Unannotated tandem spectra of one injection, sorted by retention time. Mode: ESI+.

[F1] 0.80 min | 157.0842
110.0652 134
123.0505 138
124.9895 170
140.9708 180
157.0810 999

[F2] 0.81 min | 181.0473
105.0354 151
131.9708 203
141.9525 122
157.1095 181
157.9799 181
165.0933 258
181.0483 999

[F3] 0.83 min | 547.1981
144.0997 69
149.0639 43
158.9608 45
163.0758 15
229.0343 20
232.1420 45
233.0780 282
235.0779 53
256.9701 56
264.9253 12
295.3505 50
313.9231 41
331.1410 28
337.1030 999
338.1031 278
339.1093 60
339.2088 28
359.2538 29
407.0821 58
413.2751 22
426.8335 16

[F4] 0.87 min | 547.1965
163.0699 38
205.0585 33
231.0627 26
232.1157 26
233.0529 27
233.0838 135
307.1335 23
315.7283 12
336.9275 36
337.0248 49
337.1017 999
337.3197 17
338.1039 154
339.0892 22
339.1184 26
342.9137 23
365.1426 21
386.0840 31
390.7217 13
397.0433 27
430.1226 24
438.0492 27
510.0156 32
545.1876 26

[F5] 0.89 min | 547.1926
160.9747 59
233.0029 40
233.0800 226
235.9625 67
236.1370 49
256.9621 60
261.0415 42
265.9901 20
273.0984 33
336.9712 32
337.1020 999
338.0522 111
338.1090 169
339.0535 40
339.0996 49
365.1282 43
414.2848 48
417.0736 62
499.1321 21

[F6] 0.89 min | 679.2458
135.1809 23
157.9836 22
243.0948 45
249.0426 20
267.9335 16
290.9422 19
336.8868 23
337.1033 432
338.0666 26
338.0978 88
339.1062 33
340.1671 19
365.1377 999
366.0938 75
366.1386 177
366.9832 30
367.1325 26
368.6512 13
383.0916 36
418.0292 35
473.0686 25
484.1041 20
513.1027 19
516.8831 20
534.8915 14
593.3441 14
659.2900 22
677.2815 28

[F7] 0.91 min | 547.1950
206.1252 47
229.8949 43
232.0755 25
233.0681 135
234.0721 36
267.0252 49
284.0307 32
335.8239 36
337.1088 999
338.0365 48
338.1043 117
345.0920 23
359.0620 43
365.1446 42
407.0691 47
455.8466 39

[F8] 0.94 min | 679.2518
75.0984 33
227.0661 22
276.9702 27
283.0188 28
335.9401 40
337.0350 43
337.0608 58
337.1061 457
337.3090 13
338.0961 113
339.1020 35
364.7203 31
365.0736 140
365.1374 999
366.0466 54
366.0904 103
366.1366 195
366.2458 13
367.0823 23
367.1322 27
370.2516 15
421.0202 35
439.0326 34
448.9977 22
495.0697 36
514.2435 25
533.2941 25
561.1564 19

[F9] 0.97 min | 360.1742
163.0329 321
163.0736 999
164.0827 77
300.0959 141

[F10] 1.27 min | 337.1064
200.0840 37
337.1059 999

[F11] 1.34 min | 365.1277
168.2116 709
183.0842 580
324.1592 999
361.4361 242

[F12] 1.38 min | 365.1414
181.0293 696
183.1043 999
347.3660 227
355.2260 605

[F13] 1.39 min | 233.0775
232.9307 154
233.0737 999

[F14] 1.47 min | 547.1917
233.0096 144
233.0721 193
234.0693 87
298.9847 88
336.9688 83
337.0528 110
337.1056 999
337.3825 33
338.0266 106
338.0857 98
339.0605 24
339.1044 226
486.4228 41

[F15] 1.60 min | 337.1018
185.9710 27
337.1053 999

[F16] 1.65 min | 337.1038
179.0647 30
181.0759 104
337.1012 999

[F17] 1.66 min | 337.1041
181.0849 67
337.1023 999

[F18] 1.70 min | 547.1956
232.9739 78
233.0514 44
233.0810 144
234.0808 55
246.0333 30
333.1065 34
337.0475 108
337.1051 999
338.0397 35
338.1070 150
339.1031 85
339.8181 27
343.3803 35
365.1543 57
413.0826 58
485.1274 56

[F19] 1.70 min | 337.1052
139.7494 18
337.1082 999

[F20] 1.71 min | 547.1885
233.0538 152
233.0793 54
234.0910 64
274.9288 63
299.1398 55
337.0414 148
337.1068 999
337.8171 23
338.1197 208
339.1083 64
339.2189 31
385.1229 54
483.1437 44

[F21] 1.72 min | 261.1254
160.0640 143
170.1192 222
184.1315 157
189.1472 157
207.1341 181
256.9756 106
261.1241 999

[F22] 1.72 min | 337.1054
169.1291 57
313.0764 26
337.1010 999

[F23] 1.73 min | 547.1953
108.0476 108
233.0839 132
235.0885 60
243.0343 185
337.0542 68
337.1035 999
338.1143 252
339.0999 82
339.8082 38
544.1263 49

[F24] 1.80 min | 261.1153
109.1073 695
202.0888 999

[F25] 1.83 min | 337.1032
127.0415 37
285.0531 17
293.1790 12
337.0995 999

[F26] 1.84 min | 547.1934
206.1334 98
233.0627 265
234.0815 46
283.1563 60
295.0995 50
337.0394 118
337.1025 999
338.0161 34
338.0908 407
339.1147 57
340.1013 51
365.1065 73
365.1402 40
401.0178 84
407.0653 61
417.3388 16
509.1021 66
511.4760 40

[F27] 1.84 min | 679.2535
145.0486 103
232.0615 42
337.1062 753
338.1118 144
339.1267 63
347.0733 13
364.4500 53
365.0440 79
365.1359 999
365.7022 21
366.1275 128
391.1689 65
425.0587 61
445.2208 56

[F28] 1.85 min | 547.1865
200.0195 74
231.0180 56
233.0355 61
233.0745 192
287.1192 52
325.6913 43
337.0400 172
337.1054 999
338.0994 272
338.2753 38
339.0982 43
339.1234 38
339.2797 20
340.1189 35
365.0345 65
365.1375 40
366.1540 32
371.0743 26
376.1022 46
383.0407 62
421.6991 46
450.1604 58
545.0528 50

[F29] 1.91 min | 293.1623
115.0882 72
146.0493 86
146.0926 30
190.1104 83
231.1373 33
232.1507 46
234.0602 55
234.0793 46
234.1230 103
252.9805 77
276.1595 43
293.1602 999

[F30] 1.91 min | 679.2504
151.0394 102
216.0290 89
329.0780 94
336.1246 53
336.2002 75
337.0280 149
337.0672 222
337.1090 807
337.8279 76
338.0340 35
338.0685 37
338.0973 77
338.3228 25
339.1361 34
365.0767 155
365.1322 999
366.1400 367
366.2244 22
366.7953 18
383.1204 80
405.0213 101
465.1403 80
467.1420 48
643.1138 42

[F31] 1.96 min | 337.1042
127.0374 21
159.1054 17
337.1046 999

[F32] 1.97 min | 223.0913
223.0395 73
223.0924 999

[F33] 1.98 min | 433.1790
76.0952 47
123.0331 101
167.0638 62
183.1006 79
222.9857 100
223.0595 83
223.0935 233
233.0461 231
233.0796 999
233.9487 24
234.0649 191
235.0737 86
266.0384 81
291.0625 78

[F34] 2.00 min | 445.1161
217.1220 162
233.0666 463
245.1466 187
259.0577 93
260.0506 214
291.0383 162
334.1099 141
337.1278 129
391.0749 78
411.1316 66
422.1409 147
427.1466 190
443.3077 111
445.1101 999

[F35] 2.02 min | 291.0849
112.0515 191
122.9371 152
123.0132 152
123.0517 203
139.0008 141
139.0410 673
143.0994 149
147.0494 113
151.0187 141
161.0479 293
165.0277 118
165.0590 461
166.0546 110
181.0397 214
199.0751 186
206.9316 132
207.0296 228
207.0684 357
208.0642 129
284.7778 56
291.0829 999

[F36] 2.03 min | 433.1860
199.0989 109
223.0612 88
223.0921 238
233.0092 89
233.0754 999
234.0845 198
250.1684 95
337.0959 86

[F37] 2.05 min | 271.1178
101.0617 216
155.0750 244
169.0690 230
212.0700 223
228.1240 141
229.0824 48
229.2195 179
271.1205 999

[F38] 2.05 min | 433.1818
190.1246 127
221.0805 136
232.9484 50
233.0778 999
234.0767 158
248.0986 75
260.9882 172
271.0998 138
275.0590 147
323.0152 122
341.1072 42
358.9688 97
362.9958 166

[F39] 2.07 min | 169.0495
126.0351 113
141.0369 65
141.0534 241
151.0794 60
169.0522 999

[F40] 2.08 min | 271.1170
99.0451 142
159.0603 82
184.0867 112
218.9926 124
221.0456 164
228.0926 45
228.1172 221
237.1190 139
249.0345 152
252.0652 137
257.2509 97
269.0928 132
271.1205 999

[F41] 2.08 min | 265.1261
99.0395 106
111.0765 270
130.0516 346
136.0620 129
147.0833 152
148.0808 232
159.1324 281
161.0927 175
165.0358 228
175.0549 209
175.1178 156
177.0533 228
185.0938 251
187.1089 300
188.1178 220
189.0664 53
203.1477 144
205.1238 216
214.8750 65
217.1202 388
247.1133 262
265.1300 999

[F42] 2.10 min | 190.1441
112.1046 197
162.0489 140
172.0924 150
172.1330 315
173.1228 183
190.1474 999

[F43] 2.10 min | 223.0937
136.1104 121
223.0902 999

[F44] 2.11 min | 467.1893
213.0753 112
269.1024 164
310.0755 61
446.7940 120
450.1623 44
458.0690 37
462.1576 56
463.3559 39
467.1906 999

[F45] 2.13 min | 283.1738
89.0412 168
133.0764 271
141.1487 306
177.1145 190
185.0938 276
191.0289 301
226.0720 138
265.2369 190
265.9298 146
265.9847 60
266.2541 172
283.1708 999

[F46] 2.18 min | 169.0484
168.1406 240
169.0503 999
169.1150 143

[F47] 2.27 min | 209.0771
95.0445 75
105.0306 64
150.0949 72
181.0774 102
181.9503 77
203.0420 78
209.0744 999

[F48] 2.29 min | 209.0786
149.0606 103
162.1274 26
179.0442 37
190.0210 47
190.1177 43
194.0569 60
209.0784 999

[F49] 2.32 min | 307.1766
101.0782 310
103.0395 608
153.0710 850
158.0903 472
175.1234 688
201.1429 459
205.0638 999
229.1486 621
231.0686 662
246.0849 513
248.1301 675
276.1790 878
290.1549 635
291.1447 540
303.0383 581
305.1695 608

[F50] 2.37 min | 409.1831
187.0577 666
195.0215 240
209.1632 599
225.0512 626
227.0697 692
228.0512 546
233.0264 479
247.1503 386
263.2403 453
286.8018 999
303.0994 706
315.0845 666
329.1914 453
339.1986 666
347.1945 506
357.2410 519
363.0596 546
363.2370 466
391.3255 147
403.4207 306
407.1559 466

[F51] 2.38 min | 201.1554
180.1234 999
183.1309 719

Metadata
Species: Homo sapiens
MS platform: maXis
This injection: treatment: decomposition of donor body outdoors; material: skin swab; clinical group: deceased; method: reverse phase C18, positive ESI, maXis II; extract: 80% methanol
Data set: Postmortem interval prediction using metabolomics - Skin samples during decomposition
